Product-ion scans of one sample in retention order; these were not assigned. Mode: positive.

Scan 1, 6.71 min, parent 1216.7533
164.0633: 24
251.1856: 27
273.1009: 27
302.1522: 34
313.1876: 24
389.2488: 32
409.1591: 32
486.0304: 27
555.3777: 25
595.6577: 31
659.3830: 33
662.8016: 35
685.0814: 26
687.6783: 29
700.2833: 26
748.4897: 32
832.8014: 30
885.7609: 33
896.9326: 31
923.9333: 28
933.7057: 27
1216.7642: 100

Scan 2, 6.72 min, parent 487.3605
123.1191: 10
136.0782: 6
156.8832: 7
191.1478: 8
192.1122: 8
195.0699: 7
228.1443: 9
240.0969: 6
246.1485: 8
271.1314: 5
280.7958: 9
288.1713: 5
292.2707: 5
303.8852: 7
305.1494: 6
334.2351: 5
365.1388: 6
372.7621: 5
399.7771: 5
447.3119: 6
473.2638: 7
487.3570: 100

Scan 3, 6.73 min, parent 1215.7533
107.9648: 20
258.8300: 25
385.1919: 16
389.2220: 24
553.4012: 18
618.8230: 18
645.2876: 18
645.3381: 20
666.7236: 18
680.1373: 25
736.7915: 21
825.2383: 17
861.2913: 27
879.7485: 20
937.5248: 18
995.4736: 19
998.8300: 18
1021.9095: 20
1199.7792: 23
1203.5327: 18
1212.7616: 23
1215.7413: 100

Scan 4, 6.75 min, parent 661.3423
140.0774: 18
159.0559: 58
184.8870: 17
187.0497: 74
188.0562: 18
251.2804: 15
260.8478: 18
342.8591: 16
343.0360: 15
387.1980: 21
399.1125: 24
440.2129: 18
455.1710: 27
483.0166: 15
493.1384: 38
494.1516: 19
495.2628: 16
549.2148: 30
550.2214: 27
605.2817: 51
606.2729: 22
661.3375: 100

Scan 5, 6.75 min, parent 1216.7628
163.1927: 20
179.1008: 22
226.9521: 15
263.0254: 20
313.1667: 17
359.1312: 19
405.8246: 15
455.1458: 17
515.5950: 19
537.3784: 14
553.3779: 25
568.8508: 15
578.9066: 15
594.9055: 17
614.6653: 16
682.4972: 16
705.3019: 15
796.3455: 15
852.7191: 20
859.7897: 17
1214.6949: 21
1216.7456: 100

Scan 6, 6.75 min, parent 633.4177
115.9559: 23
145.1423: 27
158.9616: 22
171.0660: 25
214.0902: 24
214.9181: 22
222.8895: 20
225.1565: 26
230.8245: 22
232.9856: 21
245.1375: 24
315.1776: 21
317.2729: 28
384.8556: 22
443.2415: 28
459.6921: 26
463.7595: 20
466.0211: 23
482.9072: 22
487.3218: 22
630.4457: 20
633.4166: 100

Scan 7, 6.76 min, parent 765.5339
265.1505: 8
271.9019: 9
318.1208: 8
449.3005: 7
452.8683: 7
456.8459: 7
475.7129: 7
483.1478: 8
490.9579: 8
509.9835: 8
526.7455: 7
537.2308: 7
537.3918: 12
537.4061: 7
537.4522: 10
538.4140: 11
605.4035: 7
619.6693: 9
624.3106: 8
635.7411: 8
731.0211: 7
765.5294: 100

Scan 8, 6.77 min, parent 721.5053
177.1030: 6
184.8813: 7
196.0379: 7
299.1013: 6
315.2549: 8
335.1409: 7
340.8419: 8
346.8171: 7
351.2272: 10
378.1605: 8
388.3184: 7
473.8083: 7
503.2851: 7
537.4561: 6
540.3855: 6
570.9738: 11
597.3879: 7
609.2629: 6
619.8417: 8
683.9822: 8
697.1261: 7
721.5061: 100

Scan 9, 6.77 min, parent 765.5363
158.9689: 29
230.0175: 23
250.1536: 30
250.1739: 27
262.9314: 20
314.1744: 24
393.2130: 31
456.8112: 20
491.3144: 19
537.3902: 38
553.4163: 24
563.1864: 27
570.6838: 30
578.6472: 20
681.9692: 23
685.4353: 21
692.9177: 23
699.8036: 23
707.3373: 23
719.4636: 30
763.5225: 21
765.5250: 100

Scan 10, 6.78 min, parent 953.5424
149.0596: 39
163.1121: 100
178.1136: 20
205.1267: 18
221.1689: 19
385.2455: 20
430.4614: 18
442.2608: 21
443.2995: 21
457.1686: 18
537.3885: 52
553.3810: 20
563.2290: 33
619.2845: 46
620.2831: 32
622.3021: 18
624.3444: 20
675.3472: 67
731.4180: 32
732.4276: 19
787.0924: 22
846.9329: 19

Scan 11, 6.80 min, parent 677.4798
164.1145: 6
266.8972: 5
311.9528: 5
342.2257: 5
351.2801: 6
366.6768: 4
385.2033: 5
403.0629: 5
403.1388: 5
409.1758: 4
419.2297: 5
470.4402: 7
518.8907: 4
523.5392: 5
537.3870: 5
574.4808: 5
597.1167: 5
621.2759: 4
640.8354: 7
675.3698: 5
675.4059: 4
677.4755: 100

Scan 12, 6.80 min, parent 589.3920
162.9056: 23
179.1035: 34
184.8871: 20
205.1174: 19
225.0880: 26
253.1613: 34
263.0514: 26
273.1473: 30
320.1477: 24
335.2217: 23
340.2072: 21
344.8006: 31
358.1815: 30
377.1556: 19
421.2004: 20
473.1293: 23
489.0283: 36
525.4218: 19
587.2360: 24
587.3661: 21
587.5591: 32
589.4000: 100

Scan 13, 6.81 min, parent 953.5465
90.0366: 25
107.0485: 41
163.1129: 100
269.1161: 27
288.8100: 31
342.8777: 21
415.1715: 61
416.1788: 21
563.2242: 84
564.2306: 24
587.0237: 24
619.2870: 58
620.2875: 29
621.2859: 33
675.3497: 53
676.3646: 28
676.8344: 24
677.3989: 27
679.3326: 22
711.2950: 41
731.3901: 23
731.4121: 24

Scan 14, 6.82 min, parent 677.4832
163.1040: 3
216.1018: 3
286.1377: 3
324.0692: 3
339.2391: 3
371.1539: 3
375.2875: 3
388.8533: 3
457.8939: 3
461.2220: 3
481.2720: 5
537.3976: 3
557.3840: 3
563.3111: 3
564.3130: 3
575.8468: 3
582.3657: 3
584.0721: 3
604.3962: 3
630.5338: 3
669.6619: 3
677.4775: 100

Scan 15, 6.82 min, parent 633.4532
209.1078: 6
222.9998: 6
226.9495: 6
242.1616: 6
289.1623: 7
329.1062: 7
353.1184: 5
353.7732: 5
363.9344: 5
370.1155: 7
407.2099: 5
409.1844: 5
409.7764: 5
414.9418: 5
437.2328: 5
439.3079: 5
530.2286: 6
589.6750: 7
605.0472: 5
606.2914: 6
631.4077: 5
633.4544: 100

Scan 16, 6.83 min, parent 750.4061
173.0584: 22
211.0464: 27
217.1095: 22
219.1762: 30
249.0457: 21
313.1659: 30
324.7911: 28
335.0655: 22
360.2983: 23
426.2568: 23
473.1429: 27
510.4745: 26
553.3828: 27
639.2602: 22
693.3418: 35
709.3873: 100
709.4384: 45
710.3770: 64
711.3873: 97
712.3854: 72
713.4033: 22
748.9002: 23

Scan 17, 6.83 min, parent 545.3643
111.1167: 18
122.1032: 14
155.0687: 20
158.9594: 20
179.1757: 24
261.1763: 19
267.0601: 16
277.1425: 19
284.9067: 16
318.2031: 15
334.8797: 18
342.9924: 19
351.1575: 23
378.3089: 17
431.1610: 22
439.2912: 16
445.1720: 27
474.2606: 22
499.3784: 24
524.0866: 19
534.9321: 16
545.3622: 100

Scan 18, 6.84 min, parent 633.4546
97.0602: 3
195.1198: 4
197.9744: 3
198.2462: 3
233.9073: 3
259.1214: 3
287.1112: 3
290.0529: 3
292.2094: 3
310.2959: 3
388.1546: 3
417.2272: 3
425.2010: 3
437.2309: 7
438.2216: 3
444.2356: 3
521.2603: 4
544.3500: 3
612.3388: 3
624.7936: 3
628.0666: 3
633.4551: 100

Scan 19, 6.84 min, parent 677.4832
217.8255: 16
222.9966: 16
230.9850: 18
235.1265: 16
241.2084: 22
242.8464: 17
250.1429: 23
251.0472: 17
295.1872: 20
300.1700: 23
364.1847: 17
374.3161: 19
395.8192: 16
420.7513: 17
482.2561: 19
513.2930: 17
537.4041: 21
563.1689: 20
589.3700: 18
671.3208: 17
675.2872: 18
677.4781: 100

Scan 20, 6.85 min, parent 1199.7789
114.8932: 21
122.8498: 21
134.9995: 26
226.9523: 23
313.1987: 20
341.2103: 32
435.7395: 24
458.1788: 24
484.4791: 25
537.3932: 46
553.3827: 21
563.2491: 27
581.8897: 30
586.6526: 22
685.3952: 20
688.5096: 24
689.4500: 20
700.8640: 22
705.2972: 30
786.4243: 22
1181.9276: 21
1199.7727: 100

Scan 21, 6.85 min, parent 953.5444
107.0497: 52
128.9485: 37
149.0598: 68
163.1074: 67
165.1131: 37
189.0950: 44
205.1195: 50
206.1250: 34
231.1030: 41
267.1152: 37
320.9960: 46
415.1761: 58
537.3776: 59
563.2355: 80
564.2332: 80
565.2320: 34
619.2831: 100
633.7258: 36
675.3296: 47
731.4147: 45
732.4218: 52
733.4378: 38

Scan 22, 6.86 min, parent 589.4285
72.0933: 2
141.0542: 2
150.0898: 2
163.1443: 2
245.8671: 2
290.7545: 2
309.3319: 2
316.2029: 2
334.2104: 3
393.2050: 2
394.2054: 3
420.8364: 2
477.3245: 2
502.2144: 2
543.6807: 2
550.0434: 3
567.6268: 2
568.2903: 2
573.3262: 2
576.8870: 2
579.2750: 2
589.4257: 100

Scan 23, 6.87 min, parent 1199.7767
111.1185: 10
219.1695: 12
226.9609: 14
246.8856: 11
288.1437: 11
302.2214: 9
313.1700: 10
509.8079: 11
537.3842: 42
538.4021: 20
541.3071: 10
569.3109: 10
636.8604: 12
730.2728: 10
732.4097: 10
808.6649: 10
906.1181: 9
1013.0508: 12
1180.5438: 9
1184.2739: 10
1198.2539: 13
1199.7841: 100

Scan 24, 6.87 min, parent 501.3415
97.0130: 21
184.8896: 19
200.9143: 16
205.8276: 21
260.1601: 28
268.7894: 21
277.1385: 15
318.1987: 21
327.2376: 25
342.2105: 19
401.2542: 30
437.1401: 19
455.3026: 18
455.3323: 17
456.3267: 27
471.4461: 28
485.4909: 22
492.6790: 9
498.8568: 8
499.7908: 20
501.3367: 100

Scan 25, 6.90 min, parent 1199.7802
219.1762: 13
245.1687: 11
313.1812: 12
385.1641: 12
427.1565: 10
445.1503: 12
460.7554: 12
497.4046: 19
537.3846: 43
538.4030: 19
553.3819: 10
583.7056: 13
672.4295: 10
767.3674: 12
845.5909: 11
921.5480: 11
921.6306: 12
923.6136: 10
1085.7720: 13
1126.4816: 13
1128.5669: 11
1199.7723: 100

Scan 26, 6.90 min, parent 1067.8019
207.1348: 13
284.9062: 12
313.1732: 36
314.1905: 14
324.2670: 9
403.2705: 9
407.2332: 11
431.1685: 9
467.8491: 9
527.1750: 10
537.3914: 23
538.3844: 14
551.4063: 15
552.4010: 11
552.7125: 11
553.3854: 100
554.3841: 41
555.2705: 16
555.3872: 14
556.3732: 10
577.2604: 10
580.7327: 10

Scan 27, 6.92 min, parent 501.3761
125.0213: 4
137.9490: 5
171.0583: 3
223.0590: 5
250.1712: 5
283.1252: 4
298.2282: 4
301.1640: 4
305.1424: 4
309.1924: 5
324.2887: 4
329.7272: 4
336.3415: 4
351.7728: 3
391.6839: 4
402.1723: 4
406.3062: 5
421.7644: 5
441.7973: 5
482.4178: 4
498.7598: 4
501.3733: 100

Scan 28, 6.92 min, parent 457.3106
98.9735: 26
113.9777: 19
145.0657: 14
150.0608: 21
184.8791: 23
189.0210: 18
197.8848: 16
198.0808: 25
199.0906: 20
207.1693: 25
227.0212: 16
231.2028: 18
245.0941: 24
256.8420: 15
260.0257: 20
293.8209: 20
327.1301: 14
369.2426: 18
386.0712: 16
413.5073: 16
446.8656: 21
457.3107: 100

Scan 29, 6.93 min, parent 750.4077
67.0424: 11
213.9156: 12
215.1196: 17
275.0785: 13
317.0676: 10
331.1455: 12
335.0724: 10
423.1963: 10
489.1825: 15
539.8131: 15
635.2249: 10
656.7086: 12
678.9230: 13
693.3503: 25
694.3631: 15
695.3514: 12
709.3748: 100
709.4357: 18
710.3831: 22
711.3857: 23
712.3846: 24
713.4175: 15

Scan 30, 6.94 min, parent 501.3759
107.0794: 3
150.0170: 3
157.1226: 3
167.9617: 3
186.0121: 3
195.0698: 3
211.1054: 4
226.9463: 3
305.1550: 5
319.7350: 3
334.1295: 3
365.2491: 3
389.1710: 4
396.3302: 5
402.8993: 3
433.3746: 3
440.9152: 3
461.8982: 4
462.9459: 4
498.3333: 3
499.1734: 3
501.3737: 100

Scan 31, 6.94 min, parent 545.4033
132.9847: 37
153.1438: 30
155.0686: 35
175.1435: 29
207.1808: 32
222.9877: 23
224.1812: 32
239.0063: 26
253.8650: 32
280.1025: 39
285.0846: 26
303.1916: 49
317.9827: 28
350.9484: 36
398.6954: 30
405.3400: 32
447.1224: 25
474.3425: 29
524.5237: 24
530.6728: 27
543.3911: 38
545.3995: 100

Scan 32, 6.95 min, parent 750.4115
101.0676: 19
219.1907: 20
237.0747: 26
265.2415: 21
267.0827: 19
275.0917: 18
310.7870: 19
343.1765: 19
474.7718: 22
487.9376: 19
537.4041: 29
538.3991: 29
539.7208: 18
554.3989: 19
693.3566: 23
694.3467: 24
695.3261: 36
709.2515: 22
709.3789: 100
710.3804: 52
711.3848: 59
712.3791: 34

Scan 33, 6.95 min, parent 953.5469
150.0633: 28
159.0847: 34
163.1097: 84
205.1201: 64
227.9459: 36
297.1089: 32
308.1189: 28
320.8820: 33
353.1742: 28
415.1905: 32
513.2310: 28
537.3796: 36
563.2244: 100
564.2307: 42
565.2161: 44
581.2082: 36
619.2906: 61
619.3557: 32
676.3491: 50
731.4213: 72
732.4083: 40
823.4038: 28

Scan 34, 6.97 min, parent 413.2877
111.0453: 68
133.1019: 78
148.9608: 82
150.0950: 86
158.0872: 86
185.8900: 74
223.9757: 74
224.1344: 94
224.9956: 72
270.8039: 80
288.1781: 66
296.9203: 86
302.1494: 72
313.1972: 80
323.1716: 70
335.7032: 80
336.2469: 90
343.0181: 76
347.0888: 84
349.9909: 74
384.1809: 68
408.2587: 100

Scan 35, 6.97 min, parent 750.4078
122.0921: 19
226.9614: 23
256.0389: 17
269.8385: 18
389.3675: 19
460.7176: 18
472.1777: 21
498.3157: 22
499.3248: 18
507.1923: 19
527.1986: 18
537.4033: 27
619.5364: 18
653.3256: 35
681.4151: 18
687.8104: 19
693.3507: 49
694.3320: 27
709.3782: 100
710.3759: 90
711.3768: 70
712.3766: 40

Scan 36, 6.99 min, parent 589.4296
165.0672: 12
187.1242: 9
212.1177: 9
238.0812: 9
269.9596: 13
299.9497: 10
307.2533: 9
311.2189: 13
321.0962: 10
332.6507: 9
341.2437: 11
359.1620: 10
361.1565: 10
389.1595: 10
426.7419: 12
442.6600: 10
488.3337: 9
559.2746: 15
559.3170: 11
587.4261: 12
587.5459: 9
589.4247: 100

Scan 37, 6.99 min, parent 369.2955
115.0534: 19
116.0590: 17
142.0587: 43
143.0714: 100
160.0805: 23
169.1298: 19
180.0827: 18
184.0737: 20
184.1115: 23
195.0700: 19
206.0918: 25
207.1094: 17
212.0626: 19
217.1447: 26
230.0816: 17
251.1547: 17
256.1123: 17
325.1283: 15
353.3658: 16
366.1667: 15
366.9631: 18
369.2997: 59

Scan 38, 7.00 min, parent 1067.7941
167.0833: 17
209.0790: 17
252.9274: 22
313.1815: 57
314.1883: 18
314.2213: 16
315.1829: 31
332.8504: 26
342.0752: 17
369.2085: 22
528.9277: 18
534.3109: 21
537.3975: 45
553.2580: 31
553.3839: 100
554.3825: 41
555.2569: 28
555.3464: 17
603.1148: 16
699.1742: 19
714.0892: 16
830.6395: 22

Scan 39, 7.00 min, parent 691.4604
123.0993: 19
132.9848: 24
162.9287: 17
184.8928: 20
278.2238: 20
299.9290: 20
301.1298: 16
308.1296: 20
338.9972: 28
369.2988: 22
427.8075: 16
494.7190: 20
503.4743: 20
509.7732: 22
527.2125: 21
539.2497: 16
545.3633: 22
576.3675: 19
610.4495: 17
621.4504: 20
636.3547: 22
691.4572: 100

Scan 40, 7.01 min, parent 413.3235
81.9797: 5
88.0533: 7
115.9946: 8
121.1088: 6
133.1041: 8
137.0528: 7
153.0601: 6
187.0995: 5
198.1285: 5
217.1037: 6
225.8831: 8
237.9367: 5
244.0950: 7
272.1714: 9
304.2600: 5
305.8870: 5
326.7523: 7
332.3927: 5
336.2431: 6
342.1449: 5
399.4389: 6
413.3243: 100

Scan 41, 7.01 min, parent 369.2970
115.0512: 20
116.0533: 25
117.0560: 21
122.0063: 18
137.8228: 21
140.0587: 21
142.0732: 26
143.0685: 50
158.1022: 20
170.0991: 21
183.0634: 38
199.1412: 27
210.0816: 22
213.0956: 26
215.9700: 18
222.1207: 18
255.1383: 26
266.1857: 20
295.1599: 18
306.1133: 24
353.1199: 35
369.2969: 100

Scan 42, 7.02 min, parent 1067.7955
184.8872: 4
263.2000: 6
313.1786: 11
327.8145: 5
360.7894: 4
393.9129: 4
411.1028: 5
419.0833: 5
419.1818: 9
430.8962: 5
526.8877: 4
537.3538: 5
537.3982: 18
549.7270: 5
551.4055: 10
553.2553: 100
553.3751: 22
554.2568: 43
554.3777: 6
555.2622: 19
556.2487: 6
619.1003: 5

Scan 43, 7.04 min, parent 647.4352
147.0912: 18
147.1202: 17
189.1496: 16
211.2081: 13
213.0751: 17
228.0930: 15
269.2990: 13
301.1950: 18
325.2715: 14
327.1804: 13
335.2072: 15
341.1183: 13
351.8026: 19
367.1114: 12
385.2776: 13
423.2044: 14
445.1211: 16
482.2997: 14
483.7695: 16
532.0398: 16
545.3441: 13
647.4327: 100

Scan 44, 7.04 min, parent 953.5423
149.0570: 56
150.0632: 28
163.1105: 100
205.1220: 52
206.1204: 43
415.1875: 75
471.2208: 29
513.2523: 59
526.8188: 27
528.2772: 30
537.3914: 56
553.2542: 74
554.2631: 30
563.2316: 64
563.2820: 30
565.2326: 39
619.2882: 70
620.2858: 33
675.3493: 33
675.3994: 30
731.4066: 35
732.4107: 32

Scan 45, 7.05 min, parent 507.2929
121.0693: 35
124.0994: 35
133.0668: 48
135.0759: 38
151.0734: 51
158.8989: 37
161.0599: 71
179.0695: 100
197.0779: 77
198.0920: 50
273.1638: 34
295.1563: 38
309.1678: 48
323.9160: 39
335.1439: 55
336.1614: 36
388.2486: 37
447.2584: 56
447.2874: 34
462.8771: 41
505.3347: 82
507.2923: 52

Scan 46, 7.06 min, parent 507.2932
71.8772: 21
133.0652: 43
151.0744: 21
152.0791: 21
179.0683: 44
181.1364: 23
193.0209: 28
197.0809: 33
198.0865: 23
239.0740: 24
240.0876: 28
246.8610: 24
294.8932: 24
353.2013: 44
407.8484: 22
425.2913: 21
435.2079: 21
441.2579: 23
447.2690: 44
460.2731: 24
505.3259: 100
507.2915: 41

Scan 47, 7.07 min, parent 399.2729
78.0031: 30
105.0684: 21
125.0630: 37
144.9267: 31
153.0549: 100
154.1084: 13
168.0778: 39
177.1670: 40
184.8791: 18
198.1201: 28
201.8552: 27
212.1610: 29
214.1166: 37
235.1387: 38
251.9816: 49
336.2394: 24
344.1986: 34
350.1248: 38
380.3165: 31
396.3936: 32
397.3651: 21

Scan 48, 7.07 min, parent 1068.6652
132.9916: 20
184.8899: 20
215.0875: 16
312.8395: 16
313.1733: 37
313.8436: 17
483.0564: 19
498.4265: 19
501.3815: 17
524.7197: 17
537.3884: 40
545.4186: 20
549.8203: 21
551.4048: 47
553.2535: 100
553.3916: 42
554.1552: 18
554.2584: 41
554.3832: 22
555.2687: 28
556.3753: 19
1064.7699: 20

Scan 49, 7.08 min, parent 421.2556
85.0443: 28
101.0534: 24
106.9906: 23
107.0512: 41
125.0550: 100
126.0593: 24
127.0926: 27
135.0407: 48
137.0525: 24
145.0918: 28
147.0765: 41
152.9693: 24
153.0524: 100
154.0604: 38
168.1987: 28
171.0657: 34
189.0289: 25
247.0951: 22
309.1304: 22
361.2350: 61
362.2229: 31
421.2515: 33

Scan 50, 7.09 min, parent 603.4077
152.0960: 17
167.1163: 16
203.1464: 13
212.9905: 16
233.8855: 14
243.0476: 18
301.1876: 14
327.9292: 20
389.2565: 14
403.1821: 13
409.2878: 13
414.8190: 19
439.1189: 20
503.2585: 17
517.2499: 18
531.3918: 13
537.3967: 16
538.3820: 14
546.3523: 15
563.4087: 13
586.3045: 19
603.4063: 100

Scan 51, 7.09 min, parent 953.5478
45.0197: 28
107.0485: 33
149.0586: 38
159.0844: 34
163.1125: 71
234.2662: 27
324.1734: 26
351.1304: 30
366.1847: 28
415.1978: 27
418.7442: 26
538.3912: 52
563.2197: 100
564.2280: 36
619.2869: 36
619.4605: 32
620.2943: 39
621.3146: 29
675.3414: 42
676.3461: 38
731.4092: 32
732.4290: 28

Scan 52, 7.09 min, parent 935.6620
111.0450: 5
124.0127: 4
153.0546: 12
171.0622: 11
209.1130: 5
227.1206: 7
309.1302: 10
311.3690: 4
361.2324: 9
365.1913: 4
393.9792: 4
421.2520: 100
421.3632: 4
422.2543: 27
423.2559: 11
425.2535: 4
537.3876: 23
539.3914: 4
540.4114: 5

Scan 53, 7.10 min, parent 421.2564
86.9379: 15
107.0469: 28
109.0634: 17
118.1392: 20
125.0591: 59
126.0625: 15
135.0416: 27
152.8873: 16
152.9464: 21
153.0523: 100
154.0564: 28
155.0583: 27
166.0630: 19
171.0615: 58
172.0747: 15
214.8827: 19
249.1073: 44
309.1288: 38
320.2433: 17
344.2532: 16
361.2310: 16
363.2541: 15

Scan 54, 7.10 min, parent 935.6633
61.0810: 7
153.0551: 20
154.0561: 8
170.0909: 6
171.0647: 25
172.0710: 7
227.1261: 7
242.8459: 6
305.0235: 6
309.1204: 11
309.1412: 6
334.1360: 6
362.2379: 6
421.1372: 6
421.2528: 100
421.6940: 6
422.2558: 39
423.2638: 15
537.3870: 15
538.4026: 10
539.3774: 8
554.3694: 6

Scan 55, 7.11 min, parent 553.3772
141.0045: 37
159.9516: 36
186.9058: 31
199.0312: 36
268.9883: 49
285.0066: 34
312.1562: 33
323.1814: 32
398.2137: 32
404.9664: 41
406.2251: 40
411.7154: 30
421.2731: 39
465.2259: 50
502.2943: 29
503.3075: 37
550.3184: 49
550.6198: 66
550.6559: 34
551.3491: 100
551.4112: 31
551.6297: 41

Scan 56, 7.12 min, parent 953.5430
149.0543: 40
159.0743: 29
163.1111: 100
164.1142: 52
207.1087: 27
415.1665: 38
441.2360: 31
471.2420: 31
537.3862: 68
553.2687: 30
562.7756: 33
563.2239: 70
564.2209: 36
564.2479: 46
602.8538: 33
619.2746: 55
620.2868: 33
675.3533: 36
675.5495: 28
677.3580: 51
731.4169: 81
738.4763: 31

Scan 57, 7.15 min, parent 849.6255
537.3933: 100
538.3962: 37
539.3922: 13
540.3979: 7

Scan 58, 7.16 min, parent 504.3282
71.9076: 19
123.1324: 24
148.1118: 16
151.0842: 20
162.1319: 18
176.1089: 16
190.1191: 28
195.0810: 16
206.0337: 19
218.0195: 16
234.1023: 18
236.1685: 21
246.1236: 19
292.1940: 17
310.2119: 16
332.1786: 31
392.1979: 25
444.3118: 51
445.3056: 22
447.2715: 19
501.3562: 18
504.3300: 100

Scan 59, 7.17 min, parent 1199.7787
219.1718: 31
377.7514: 11
421.8301: 11
432.3477: 12
435.1541: 11
461.8033: 16
484.6897: 11
537.3876: 100
538.3953: 51
543.8210: 11
593.4071: 11
603.7257: 12
685.4294: 32
686.4456: 26
687.4504: 20
688.3167: 11
689.2361: 11
691.2441: 12
695.7151: 11
891.6252: 13
1157.9167: 11
1199.7758: 67

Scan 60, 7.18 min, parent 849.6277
121.9996: 4
143.0172: 5
335.0174: 4
335.2166: 7
338.3481: 7
407.0804: 5
537.3918: 100
538.3961: 36
538.4614: 4
538.5133: 4
539.3879: 12
540.3922: 6

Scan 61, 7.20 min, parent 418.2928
131.0883: 33
155.0681: 50
162.9815: 28
184.1216: 44
221.0598: 33
263.1476: 38
269.8474: 33
272.2165: 44
299.1219: 32
304.1584: 28
305.1381: 29
306.1681: 24
351.3054: 35
361.2459: 29
375.1898: 24
418.2925: 100

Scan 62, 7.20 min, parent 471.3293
109.0987: 18
128.9527: 18
133.0647: 17
143.0705: 17
182.7844: 13
236.1923: 12
252.1452: 12
262.1186: 15
276.0954: 10
287.9103: 7
297.7911: 18
302.1692: 21
329.3398: 16
339.2122: 16
366.1311: 16
411.0612: 15
413.2635: 9
433.2532: 10
456.1519: 15
465.1742: 11
469.2829: 7
471.3279: 100

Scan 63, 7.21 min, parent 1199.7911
219.0693: 7
219.1700: 8
230.1412: 7
281.9268: 7
307.8316: 7
316.1106: 7
366.1082: 7
463.0645: 6
513.5803: 7
537.3892: 100
538.3939: 46
539.3922: 32
539.5020: 7
656.2990: 6
685.4294: 17
686.4316: 18
719.8318: 7
729.2773: 8
754.7315: 7
899.6102: 7
901.5753: 6
1120.4618: 10

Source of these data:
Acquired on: maXis
Preparation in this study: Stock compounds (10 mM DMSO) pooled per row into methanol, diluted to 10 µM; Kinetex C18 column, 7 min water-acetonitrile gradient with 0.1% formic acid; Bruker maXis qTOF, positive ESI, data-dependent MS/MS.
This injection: dose: 10 µM; run type: standard; extract: methanol
Dataset: NIH Pharmacologically Active Library
